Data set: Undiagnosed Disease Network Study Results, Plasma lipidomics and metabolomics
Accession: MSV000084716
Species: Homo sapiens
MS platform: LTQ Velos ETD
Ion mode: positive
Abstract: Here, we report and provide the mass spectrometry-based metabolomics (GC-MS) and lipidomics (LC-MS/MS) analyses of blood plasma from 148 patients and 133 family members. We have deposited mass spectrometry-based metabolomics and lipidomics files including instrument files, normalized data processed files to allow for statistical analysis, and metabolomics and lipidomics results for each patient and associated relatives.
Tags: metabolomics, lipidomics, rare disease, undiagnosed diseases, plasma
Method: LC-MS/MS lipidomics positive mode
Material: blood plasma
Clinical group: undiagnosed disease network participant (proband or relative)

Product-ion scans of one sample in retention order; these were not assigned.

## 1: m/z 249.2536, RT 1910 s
118.1228	28%;
132.1307	100%;
231.1843	9%

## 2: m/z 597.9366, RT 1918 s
123.0419	100%;
181.0830	54%;
193.0837	52%;
195.0988	72%;
209.0814	51%;
223.0940	40%;
237.1107	35%;
251.1268	44%;
283.2632	42%;
295.1512	46%;
309.1663	44%;
313.8380	36%;
339.1739	35%;
351.1761	34%;
353.1606	53%;
365.1903	38%;
467.2668	39%;
537.3448	41%

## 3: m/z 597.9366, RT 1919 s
309.1955	8%;
311.2280	7%;
353.2592	8%;
467.3857	14%;
468.5105	7%;
509.3254	8%;
513.1566	14%;
523.3311	9%;
537.2068	29%;
538.1752	28%;
539.4090	13%;
540.3679	13%;
553.3219	9%;
554.2609	8%;
562.4472	9%;
579.4111	28%;
580.4422	43%;
581.4976	100%

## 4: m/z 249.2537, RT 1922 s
118.1196	31%;
132.1451	100%;
203.1342	2%;
231.1782	11%

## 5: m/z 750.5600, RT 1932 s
493.3787	10%;
606.5239	10%;
620.4665	13%;
626.7000	10%;
662.6164	13%;
665.2760	30%;
676.5366	13%;
687.4716	10%;
689.7720	14%;
690.5402	38%;
691.6662	19%;
692.3789	25%;
706.2319	12%;
714.3624	17%;
715.7054	21%;
732.6221	100%;
733.6988	44%;
741.5846	11%

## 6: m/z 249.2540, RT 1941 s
118.1360	28%;
132.1078	100%;
207.1211	2%;
231.1653	9%

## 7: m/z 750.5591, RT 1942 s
493.3654	12%;
604.4988	12%;
620.3720	21%;
629.4827	11%;
662.4979	15%;
663.4955	12%;
665.2971	28%;
676.5077	20%;
689.3174	25%;
690.5227	50%;
691.6501	11%;
692.5284	29%;
706.9715	12%;
714.3808	22%;
716.3120	12%;
732.0704	28%;
732.7915	100%;
733.6185	32%

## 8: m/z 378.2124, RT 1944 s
111.0965	9%;
113.0706	16%;
115.1320	10%;
123.1644	12%;
157.1492	12%;
195.1893	15%;
248.1628	13%;
290.2101	9%;
293.1447	10%;
301.0963	9%;
318.1436	27%;
319.1556	28%;
320.1815	21%;
334.2663	13%;
343.2186	15%;
359.3503	19%;
360.3268	100%;
361.2698	49%

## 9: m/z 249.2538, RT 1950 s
118.1506	33%;
132.1317	100%;
207.2181	2%;
231.1442	11%

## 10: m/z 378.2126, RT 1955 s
99.0975	15%;
101.1379	13%;
111.0656	12%;
115.0282	21%;
123.0963	11%;
141.1451	9%;
157.1056	12%;
248.1541	16%;
293.2252	8%;
317.0866	9%;
318.1924	23%;
319.2507	19%;
320.3412	15%;
332.3605	12%;
342.1656	12%;
343.1437	10%;
360.2909	100%;
361.1957	59%

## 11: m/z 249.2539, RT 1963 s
118.1447	29%;
132.1369	100%;
203.2173	2%;
231.1691	11%

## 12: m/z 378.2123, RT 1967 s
97.0493	11%;
101.0531	9%;
113.0993	8%;
115.0677	10%;
141.0789	8%;
157.0946	8%;
231.1116	8%;
248.1272	11%;
278.1766	8%;
290.2547	8%;
293.0833	11%;
318.1572	30%;
319.1146	27%;
320.1429	8%;
332.3590	9%;
342.3590	9%;
360.1398	100%;
361.2037	39%

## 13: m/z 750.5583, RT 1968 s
562.3354	23%;
578.1649	18%;
620.4868	59%;
626.6580	20%;
663.5220	19%;
665.3472	56%;
676.4339	23%;
687.3912	21%;
689.7069	63%;
690.4806	69%;
692.3939	37%;
704.3671	18%;
706.2701	29%;
715.5220	28%;
723.6016	21%;
732.0272	48%;
732.6650	100%;
733.5462	78%

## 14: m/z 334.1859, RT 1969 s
99.1220	20%;
101.1106	15%;
109.0577	10%;
115.1054	15%;
149.1037	13%;
155.1440	20%;
157.0793	19%;
169.0842	17%;
171.0719	15%;
203.1605	25%;
215.2284	74%;
220.1378	10%;
274.2067	38%;
276.2850	13%;
292.1800	13%;
299.1094	17%;
316.1905	100%;
317.2117	92%

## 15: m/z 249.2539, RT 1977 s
118.1485	29%;
132.1642	100%;
231.1236	11%;
232.0597	2%

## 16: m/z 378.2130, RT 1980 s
97.0564	5%;
99.1143	4%;
115.0613	5%;
157.1476	3%;
171.1656	3%;
195.0663	2%;
248.1087	5%;
293.2717	2%;
318.1690	11%;
319.1708	5%;
320.1630	4%;
334.1843	3%;
336.2280	3%;
342.2807	3%;
343.2329	4%;
360.1907	28%;
361.1689	19%;
378.2096	100%

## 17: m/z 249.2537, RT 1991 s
118.0973	29%;
132.0925	100%;
189.1061	2%;
231.1698	9%

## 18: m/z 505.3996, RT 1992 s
329.2990	3%;
347.1787	2%;
405.3199	2%;
417.3954	3%;
429.3317	3%;
433.0262	2%;
443.4637	3%;
444.5368	2%;
445.2611	8%;
446.2895	2%;
447.2789	5%;
461.2475	4%;
469.4201	3%;
470.3488	2%;
487.3404	25%;
488.2890	8%;
496.7992	2%;
505.4070	100%

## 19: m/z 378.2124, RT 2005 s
99.0274	15%;
101.1058	10%;
113.1017	8%;
123.1572	10%;
195.0806	9%;
248.0970	12%;
290.1861	10%;
292.9991	12%;
318.2129	29%;
319.2925	17%;
320.1298	14%;
321.2032	8%;
334.3000	8%;
336.0345	10%;
342.1587	17%;
343.1619	10%;
360.1791	100%;
361.2030	68%

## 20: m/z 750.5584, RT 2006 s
494.4495	10%;
562.3675	10%;
619.7476	12%;
620.4073	14%;
626.5974	11%;
662.7070	12%;
665.3794	35%;
689.8491	17%;
690.5941	49%;
691.4749	12%;
692.4783	32%;
706.0015	9%;
714.4712	14%;
715.5648	15%;
731.9818	21%;
732.7563	100%;
733.6950	35%;
741.6413	11%

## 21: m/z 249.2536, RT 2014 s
118.0815	31%;
132.1027	100%;
203.1849	3%;
207.1406	2%;
231.1518	11%

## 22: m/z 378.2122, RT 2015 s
95.0663	10%;
97.1275	16%;
99.1325	25%;
101.1325	9%;
115.1335	18%;
123.1443	9%;
157.0584	15%;
248.2227	18%;
290.2720	10%;
316.6795	9%;
318.1036	47%;
319.1200	31%;
332.1605	9%;
334.2331	16%;
342.2180	15%;
343.2655	16%;
360.1487	100%;
361.2417	66%

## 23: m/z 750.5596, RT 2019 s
478.8897	7%;
506.3097	9%;
620.3716	20%;
626.6015	10%;
665.2709	28%;
676.4214	12%;
686.7138	8%;
689.8401	15%;
690.5775	33%;
691.4351	14%;
692.4871	21%;
705.7043	8%;
706.4738	9%;
714.3361	20%;
715.4537	9%;
731.9069	38%;
732.7072	100%;
733.4934	35%

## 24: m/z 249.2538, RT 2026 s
118.1038	28%;
132.0967	100%;
189.0710	3%;
203.1159	3%;
231.1469	9%

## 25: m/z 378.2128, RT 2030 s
99.0201	12%;
101.1177	7%;
113.0565	15%;
115.1139	15%;
141.1884	9%;
142.1360	7%;
157.1315	12%;
290.1808	9%;
318.3122	26%;
319.2650	24%;
320.1736	11%;
331.8607	7%;
334.2880	12%;
336.2663	11%;
342.2353	14%;
343.2301	8%;
360.2469	100%;
361.2693	63%

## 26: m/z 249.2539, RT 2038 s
118.1133	31%;
132.0995	100%;
189.1365	2%;
203.1680	3%;
231.1366	11%

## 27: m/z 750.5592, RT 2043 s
523.6899	12%;
620.4160	21%;
626.7621	20%;
645.2915	11%;
662.4445	11%;
665.4706	35%;
687.4764	11%;
689.7555	19%;
690.5744	51%;
692.4200	44%;
704.6742	17%;
706.4707	14%;
707.5014	17%;
714.5800	12%;
715.5913	18%;
732.0764	20%;
732.7115	100%;
733.6401	34%

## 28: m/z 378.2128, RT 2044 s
97.1354	11%;
101.1310	10%;
111.1360	9%;
115.0877	17%;
123.1402	14%;
141.1626	10%;
157.0662	9%;
290.2172	12%;
293.0496	11%;
318.1164	32%;
319.1354	28%;
320.2194	11%;
332.2751	9%;
334.1223	7%;
343.2450	14%;
360.2014	100%;
361.1722	56%;
369.2147	9%

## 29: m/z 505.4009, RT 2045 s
305.2964	6%;
319.0184	6%;
373.2710	7%;
375.2643	8%;
391.3230	9%;
405.3018	7%;
417.2890	16%;
421.1445	10%;
429.3202	6%;
445.2988	36%;
446.1536	10%;
447.2400	29%;
459.4293	6%;
461.1615	10%;
469.2614	10%;
487.3447	100%;
488.2791	33%;
496.7295	19%
